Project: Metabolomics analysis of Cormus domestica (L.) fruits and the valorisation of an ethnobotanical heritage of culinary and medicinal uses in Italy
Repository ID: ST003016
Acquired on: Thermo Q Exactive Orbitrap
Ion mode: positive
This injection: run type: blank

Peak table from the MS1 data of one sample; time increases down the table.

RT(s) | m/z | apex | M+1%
567 | 357.165 | 3.5e5 | -
567 | 207.138 | 3.2e5 | -
567 | 297.241 | 3.2e5 | -
567 | 415.303 | 3.0e5 | -
567 | 160.120 | 2.8e5 | -
567 | 191.143 | 9.7e5 | -
567 | 310.201 | 9.6e5 | -
567 | 135.080 | 8.7e5 | -
567 | 223.096 | 8.5e5 | -
567 | 121.028 | 6.0e5 | -
567 | 286.274 | 4.8e5 | -
567 | 160.124 | 4.6e5 | -
567 | 118.077 | 4.4e5 | -
567 | 307.204 | 2.5e5 | -
567 | 333.203 | 2.5e5 | -
567 | 111.055 | 2.9e5 | -
567 | 138.989 | 2.7e5 | -
568 | 283.188 | 5.1e5 | -
568 | 306.871 | 2.5e5 | -
569 | 258.279 | 1.5e6 | 20
569 | 291.193 | 1.2e6 | -
569 | 155.047 | 2.8e5 | -
569 | 351.099 | 1.4e6 | 21
569 | 358.201 | 4.1e5 | -
569 | 115.039 | 2.7e5 | -
569 | 326.245 | 2.3e6 | 23
569 | 98.984 | 1.7e6 | -
569 | 211.109 | 1.1e6 | -
569 | 340.261 | 8.3e5 | 38
569 | 350.254 | 3.9e5 | -
569 | 91.054 | 3.6e5 | -
569 | 305.128 | 2.9e5 | -
570 | 271.220 | 1.4e6 | 17
570 | 312.230 | 7.6e5 | -
570 | 131.010 | 3.5e5 | -
570 | 293.202 | 2.5e5 | -
570 | 315.156 | 8.1e5 | -
570 | 204.142 | 3.7e5 | -
570 | 295.167 | 1.5e6 | 23
570 | 329.316 | 7.7e5 | -
570 | 683.319 | 3.7e5 | -
570 | 297.146 | 2.9e5 | -
570 | 280.263 | 2.5e5 | -
570 | 567.306 | 5.3e5 | -
570 | 413.287 | 4.6e5 | -
570 | 613.277 | 4.0e5 | -
571 | 255.193 | 9.9e5 | -
571 | 195.018 | 4.2e5 | -
571 | 273.159 | 4.1e5 | -
571 | 127.074 | 3.0e5 | -
571 | 559.324 | 8.9e5 | -
571 | 337.235 | 8.1e5 | -
571 | 379.160 | 4.5e5 | -
571 | 143.070 | 3.3e5 | -
571 | 381.084 | 3.3e5 | -
571 | 168.996 | 2.6e5 | -
571 | 310.201 | 1.6e6 | -
571 | 121.028 | 1.4e6 | -
571 | 288.253 | 1.2e6 | -
571 | 395.138 | 9.4e5 | -
571 | 243.135 | 7.3e5 | -
571 | 347.134 | 7.3e5 | -
571 | 407.204 | 7.2e5 | -
571 | 75.284 | 6.5e5 | -
571 | 391.073 | 5.1e5 | -
571 | 588.387 | 3.9e5 | -
571 | 481.204 | 3.6e5 | -
571 | 164.947 | 3.4e5 | -
571 | 437.115 | 3.2e5 | -
571 | 182.985 | 2.5e5 | -
572 | 310.235 | 2.4e6 | 17
572 | 387.078 | 1.3e6 | 17
572 | 352.248 | 9.6e5 | -
572 | 379.083 | 9.4e5 | -
572 | 265.177 | 8.4e5 | -
572 | 195.065 | 6.0e5 | -
572 | 284.295 | 3.8e5 | -
572 | 257.211 | 3.5e5 | -
572 | 225.184 | 3.2e5 | -
572 | 385.292 | 2.7e5 | -
572 | 285.167 | 2.6e5 | -
572 | 261.221 | 2.5e5 | -
572 | 277.214 | 8.2e5 | -
572 | 268.227 | 7.0e5 | -
572 | 551.334 | 5.1e5 | -
572 | 243.195 | 3.2e5 | -
572 | 280.227 | 2.8e5 | -
572 | 229.086 | 2.5e5 | -
572 | 254.248 | 2.5e5 | -
572 | 233.190 | 3.5e5 | -
573 | 191.179 | 1.3e6 | -
573 | 310.274 | 4.5e5 | -
573 | 225.034 | 2.9e5 | -
573 | 374.326 | 8.1e5 | -
573 | 339.214 | 4.2e5 | -
573 | 296.259 | 3.9e5 | -
573 | 177.164 | 3.3e5 | -
573 | 225.091 | 3.2e5 | -
573 | 195.174 | 2.8e5 | -
573 | 108.926 | 2.9e5 | -
